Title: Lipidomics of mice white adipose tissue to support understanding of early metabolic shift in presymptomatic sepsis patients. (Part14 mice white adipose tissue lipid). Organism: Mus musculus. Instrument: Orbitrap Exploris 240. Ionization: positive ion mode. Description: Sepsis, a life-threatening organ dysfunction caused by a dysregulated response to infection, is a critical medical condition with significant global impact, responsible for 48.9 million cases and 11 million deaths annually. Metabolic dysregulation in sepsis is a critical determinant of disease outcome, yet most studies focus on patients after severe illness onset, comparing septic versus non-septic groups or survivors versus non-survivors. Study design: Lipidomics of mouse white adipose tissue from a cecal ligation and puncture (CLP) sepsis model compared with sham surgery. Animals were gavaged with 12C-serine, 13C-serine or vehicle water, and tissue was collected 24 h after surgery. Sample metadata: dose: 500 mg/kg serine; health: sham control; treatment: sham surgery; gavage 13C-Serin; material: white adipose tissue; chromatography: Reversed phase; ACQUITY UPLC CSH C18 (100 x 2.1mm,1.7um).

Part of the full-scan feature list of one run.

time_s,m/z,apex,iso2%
199,259.190,1.6e7,2
199,416.373,9.1e6,4
199,444.405,8.8e6,5
199,409.272,5.9e6,7
206,371.101,2.0e7,17
206,478.178,1.7e7,27
206,723.588,6.6e6,12
207,630.172,1.8e7,43
207,538.145,7.5e6,34
207,362.298,6.4e6,-
208,658.204,6.6e6,43
214,368.425,5.7e6,5
214,538.144,1.1e8,34
214,521.118,8.9e7,32
214,566.176,8.1e6,33
218,723.588,5.9e6,12
221,532.391,6.5e7,7
221,459.302,2.2e7,6
221,476.329,2.1e7,5
221,504.360,1.4e7,6
221,518.376,8.2e6,6
223,540.426,2.8e7,8
224,730.245,6.5e7,49
224,223.064,1.6e7,-
224,297.082,9.9e6,-
224,203.086,7.4e6,-
224,359.028,4.9e6,-
225,702.213,2.3e9,51
225,667.176,3.7e7,53
225,445.120,3.5e7,26
225,202.078,3.4e7,-
225,371.101,3.0e7,17
225,758.276,2.7e7,51
225,685.187,2.5e7,50
225,744.262,1.7e7,53
225,355.070,1.5e7,24
225,723.142,1.5e7,53
225,315.093,1.4e7,13
225,707.169,1.2e7,40
225,429.088,1.1e7,26
225,299.062,8.5e6,-
225,703.149,8.0e6,-
225,463.131,7.2e6,-
225,704.147,6.9e6,-
225,593.158,2.0e7,28
225,716.229,5.3e6,-
225,729.224,4.7e6,-
227,628.195,9.8e6,47
230,572.422,4.9e6,9
235,338.342,7.1e6,3
236,688.162,1.1e7,48
238,410.318,1.5e7,5
238,432.300,4.8e6,6
246,667.177,1.4e7,43
249,596.223,2.1e8,38
249,519.139,3.0e7,31
249,624.255,6.7e6,38
261,762.180,3.7e7,58
267,552.197,5.3e7,33
267,371.101,1.0e7,17
268,424.333,1.2e7,5
270,801.552,5.4e6,15
273,640.195,6.7e6,41
273,612.163,2.0e8,43
273,595.137,1.0e7,46
276,554.442,5.1e6,9
283,552.197,2.3e7,32
283,445.120,8.8e6,26
285,832.295,3.6e7,66
285,818.281,1.7e7,56
285,355.070,8.4e6,18
285,299.062,8.3e6,17
285,808.261,7.3e6,14
285,781.187,7.2e6,-
285,776.232,1.9e9,61
285,741.195,2.5e7,64
285,371.101,9.7e6,21
286,804.264,4.9e7,61
286,202.078,3.1e7,-
286,797.161,1.4e7,66
286,777.160,7.3e6,-
286,203.086,6.8e6,-
288,670.468,1.1e7,12
288,726.530,1.3e7,10
291,552.197,1.1e7,35
295,762.180,6.3e7,58
301,568.457,2.1e7,9
315,686.182,6.2e6,48
317,790.211,1.2e7,60
317,762.180,5.4e7,57
324,670.242,2.5e8,46
324,593.158,8.1e6,40
324,698.274,6.4e6,44
324,912.197,4.9e6,-
325,913.198,4.7e6,47
332,762.180,1.0e7,54
332,790.212,4.9e6,57
339,912.197,5.5e6,72
344,686.182,1.3e8,51
345,742.245,1.2e7,49
345,836.199,5.4e6,70
349,912.197,1.1e7,78
352,626.215,8.0e7,43
357,762.180,1.1e7,58
357,756.554,6.5e6,13
359,593.158,4.7e6,43
364,806.570,1.2e7,14
364,702.214,9.0e6,51
364,685.187,4.9e6,-
367,202.078,2.0e7,-
368,908.313,2.8e7,-
368,816.214,9.6e6,-
368,850.251,1.4e9,69
368,892.299,1.5e7,58
368,871.180,1.0e7,74
368,355.070,8.8e6,-
368,882.280,8.2e6,17
368,851.359,7.4e6,39
368,851.166,6.0e6,40
368,299.062,4.8e6,-
369,878.282,4.6e7,70
369,817.213,9.0e6,30
370,906.314,3.8e7,-
370,909.312,1.5e7,22
370,815.213,1.3e7,-
375,626.215,1.9e7,38
377,702.214,5.1e7,50
377,685.187,1.3e7,51
377,595.137,1.2e7,35
377,730.245,9.7e6,51
379,782.569,6.5e7,14
379,754.562,8.0e6,-
379,698.499,7.6e6,12
380,836.199,8.0e6,64
389,626.216,1.2e7,40
392,702.214,2.2e8,52
392,595.137,4.3e7,38
392,730.245,2.4e7,49
392,667.177,2.2e7,45
392,707.169,1.1e7,50
392,744.260,1.1e7,50
392,685.187,1.1e7,54
392,723.143,1.0e7,55
395,759.588,7.8e6,11
396,744.554,8.4e6,11
400,703.575,3.4e8,11
402,725.557,1.5e7,11
406,806.569,1.5e7,30
406,740.522,5.2e6,-
417,738.647,6.1e6,11
421,836.544,7.2e6,16
428,732.554,8.8e6,-
429,744.260,2.1e8,54
431,772.292,7.2e6,55
432,536.165,1.5e7,33
433,904.591,5.5e6,18
437,764.523,5.0e6,16
437,782.569,8.0e7,13
448,705.591,9.0e6,13
450,760.201,6.0e7,57
450,908.293,8.4e6,69
450,894.277,7.1e6,66
450,816.263,6.3e6,-
450,852.230,3.6e7,65
450,817.194,4.7e6,-
451,880.262,1.6e7,66
451,790.538,6.3e6,14
452,808.585,2.7e7,17
453,812.544,7.2e6,19
454,758.569,4.5e8,13
455,780.551,1.6e7,-
458,776.232,4.4e7,59
458,669.155,5.3e6,51
458,741.195,2.8e7,54
458,818.279,5.0e6,64
459,804.264,1.5e7,60
468,700.234,7.0e7,51
469,430.380,2.5e7,5
469,429.373,1.3e7,-
469,784.585,1.6e8,14
469,452.363,5.3e6,5
469,788.544,5.2e6,-
469,806.567,4.8e6,-
470,740.523,7.9e6,12
480,952.301,3.2e7,-
480,954.301,2.6e7,29
480,202.078,1.2e7,-
480,889.232,7.0e6,75
480,925.149,6.2e6,53
481,980.333,3.6e7,85
481,925.173,5.0e6,56
482,924.270,9.9e8,79
482,966.317,1.3e7,66
482,945.199,6.3e6,83
482,925.393,6.1e6,47
482,743.174,5.4e6,-
482,355.070,5.4e6,28
482,953.302,2.9e7,-
482,850.251,1.5e7,69
484,766.538,1.3e7,16
487,753.613,7.1e7,12
487,784.585,5.1e7,13
488,880.262,1.8e7,-
488,882.261,1.3e7,27
489,852.230,3.5e7,68
489,908.293,1.5e7,73
489,894.278,7.7e6,69
489,857.185,4.9e6,-
490,810.601,5.2e6,15
491,716.523,1.7e7,11
491,881.262,1.5e7,-
492,766.575,1.1e7,13
495,748.528,1.7e7,13
495,776.233,5.7e6,58
500,700.235,5.8e6,48
505,606.509,8.8e6,10
505,611.465,7.8e6,9
505,627.439,6.1e6,13
506,742.538,2.9e7,13
526,772.585,1.2e7,13
533,660.557,5.2e6,12
534,632.525,2.0e7,11
535,637.480,1.3e7,11
535,653.454,1.1e7,14
536,724.528,3.1e7,11
536,810.601,5.7e6,14
537,731.606,2.0e7,12
539,744.590,7.4e6,12
541,834.601,6.9e6,-
545,750.543,6.2e6,13
546,734.569,6.9e7,12
563,700.528,6.1e6,11
565,760.585,8.6e7,13
569,818.279,1.4e8,63
570,846.311,5.8e6,58
572,926.251,5.0e6,79
572,610.184,2.5e7,42
578,538.519,1.7e7,9
578,520.509,1.2e7,9
578,611.609,5.3e6,11
578,560.501,7.6e6,9
582,792.554,1.1e7,15
582,810.601,8.8e7,16
583,786.601,4.2e7,14
589,834.220,2.4e7,69
589,936.234,5.6e6,78
589,894.187,5.3e7,77
590,922.218,1.2e7,71
593,582.509,1.1e7,8
595,587.465,6.7e6,9
604,809.586,1.6e7,-
605,786.601,1.2e9,13
607,808.583,3.1e7,-
607,202.078,8.5e6,-
608,824.557,8.7e6,-
609,984.236,1.3e7,80
609,718.538,5.3e6,20
612,812.616,3.1e7,15
613,608.525,5.3e7,9
613,629.454,1.8e7,12
614,613.480,2.6e7,10
614,636.556,8.0e6,10
616,1044.203,1.3e7,91
623,774.253,4.4e7,60
623,862.251,1.1e7,64
625,817.193,8.7e6,65
625,834.220,1.0e8,65
627,202.078,1.1e7,-
628,1054.352,2.2e7,92
628,1026.320,2.1e7,89
629,998.289,6.4e8,91
629,768.554,3.7e7,-
629,1040.333,8.2e6,86
629,744.554,9.9e6,15
631,736.543,2.0e8,14
631,764.574,9.6e6,14
631,750.559,5.7e6,23
631,663.454,5.8e7,12
631,680.480,4.3e7,12
631,708.512,2.8e7,12
631,1398.989,8.7e6,48
631,701.410,6.5e6,-
632,722.528,2.2e7,12
634,685.436,9.8e6,12
641,984.237,9.7e6,84
651,608.525,5.7e6,11
651,337.274,4.6e6,-
652,634.541,3.5e8,10
652,639.496,7.5e7,10
652,655.470,3.7e7,-
652,676.588,1.3e7,13
652,617.514,1.2e7,12
652,834.220,9.0e6,70
653,744.554,5.7e7,12
653,1256.003,1.1e7,38
653,662.572,3.5e7,11
654,812.616,1.5e7,15
657,776.559,4.7e6,14
669,1044.204,4.7e6,103
683,834.220,3.0e7,69
699,800.616,1.3e7,14
699,702.543,4.7e6,-
713,752.559,8.1e6,13
719,759.638,1.0e7,13
724,984.237,7.9e6,89
726,762.601,4.7e6,13
735,684.203,2.1e7,50
748,811.669,7.7e6,18
750,788.616,4.1e7,13
751,892.298,9.5e7,72
757,908.239,1.1e7,79
764,1040.299,6.3e6,94
767,610.541,7.3e6,9
783,984.237,2.4e7,90
783,1041.299,6.2e6,58
783,1040.299,5.7e6,-
786,610.540,3.4e8,10
786,615.496,8.3e7,10
786,631.470,2.7e7,13
786,1208.002,2.1e7,36
786,575.503,1.6e7,9
786,313.274,1.2e7,3
786,652.588,1.0e7,8
786,337.274,8.7e6,-
786,593.514,7.6e6,11
786,639.575,6.8e6,5
788,774.253,3.7e7,59
788,667.177,1.5e7,43
788,757.226,9.3e6,62
790,1128.370,6.1e7,-
790,1100.337,2.9e7,96
790,1114.351,1.5e7,89
790,814.632,9.7e6,-
790,1073.156,9.0e6,65
790,1037.270,5.5e6,86
790,1113.333,5.4e6,-
790,1075.184,5.1e6,-
790,1093.235,4.9e6,101
790,355.070,4.7e6,-
791,1072.308,1.2e9,100
791,202.078,2.5e7,-
791,1073.460,9.1e6,-
791,1075.458,5.9e6,-
791,359.028,4.9e6,-
791,746.570,2.2e7,11
791,1135.253,5.5e6,64
791,203.086,5.0e6,-
791,299.062,4.6e6,-
792,984.237,4.8e7,86
792,1040.300,1.9e7,81
792,968.211,8.8e6,55
792,967.210,8.8e6,-
792,337.274,8.1e6,-
793,636.556,6.2e8,10
793,641.512,1.0e8,10
793,657.486,3.0e7,14
793,1260.034,2.4e7,37
793,664.588,2.1e7,9
793,601.519,1.9e7,-
793,619.530,1.8e7,-
793,662.572,9.6e6,-
793,339.289,8.9e6,-
793,1058.254,5.4e6,101
793,848.272,7.6e7,68
793,678.604,1.2e7,10
796,773.653,8.2e6,16
797,774.253,5.4e6,62
797,536.613,5.7e6,9
799,662.572,6.3e6,-
802,908.239,9.4e6,75
803,1044.204,2.2e7,93
803,1100.267,1.3e7,96
803,802.632,5.3e6,12
803,799.669,9.1e6,13
803,1138.252,5.1e6,22
803,1190.316,4.9e6,-
804,744.206,7.7e6,56
805,924.270,7.7e6,72
809,984.237,6.8e7,87
809,1040.299,1.9e7,92
809,1012.267,1.2e7,89
809,786.307,1.1e7,49
809,1026.283,7.4e6,93
812,924.270,5.5e7,77
812,952.301,5.6e6,79
812,730.575,6.3e6,14
814,966.317,3.0e8,80
814,1022.379,9.2e6,86
814,994.348,6.7e6,75
814,983.258,2.7e7,-
814,982.257,2.6e7,-
814,1038.320,5.2e6,-
814,650.572,4.6e6,-
815,813.684,1.9e8,16
815,835.666,2.2e7,16
815,780.591,5.5e6,-
815,892.298,4.8e6,59
815,202.078,2.3e7,-
816,1146.327,9.7e8,-
816,1202.389,7.3e7,-
